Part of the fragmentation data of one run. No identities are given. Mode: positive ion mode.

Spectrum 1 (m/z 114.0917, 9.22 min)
114.0924/100.0%;96.0795/19.2%

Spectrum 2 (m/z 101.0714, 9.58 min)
101.0709/100.0%;101.1159/21.0%;101.1539/12.6%

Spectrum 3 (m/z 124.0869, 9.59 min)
124.0871/100.0%;97.0739/4.3%

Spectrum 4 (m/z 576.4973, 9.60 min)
576.4977/100.0%;354.3321/33.0%;308.2247/31.0%;234.1833/20.2%;238.9740/19.2%;
161.1409/18.7%;135.1130/15.8%;354.2817/15.8%;222.1874/15.3%;290.0769/15.3%;
101.0777/14.3%;143.0909/14.3%;93.0662/13.8%;268.3121/13.8%;238.9001/13.3%;
408.7954/13.3%;574.4472/13.3%;337.1059/12.8%;237.2101/12.3%;265.1767/12.3%;
314.9164/12.3%;412.1563/12.3%

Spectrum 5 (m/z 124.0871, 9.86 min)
124.0865/100.0%;107.0597/5.9%

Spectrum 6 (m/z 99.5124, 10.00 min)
97.0100/100.0%;98.0077/67.7%;97.0257/62.9%;95.9563/56.4%;79.0181/41.9%;
92.9468/41.9%;85.9418/35.5%;88.0238/33.9%

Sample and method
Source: Homo sapiens
Mass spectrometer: maXis
Time: Week 9
Material: skin swab, armpit
Clinical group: healthy
Method: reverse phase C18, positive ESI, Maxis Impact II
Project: Lululemon clothes study
Tags: clothes, beauty
Accession: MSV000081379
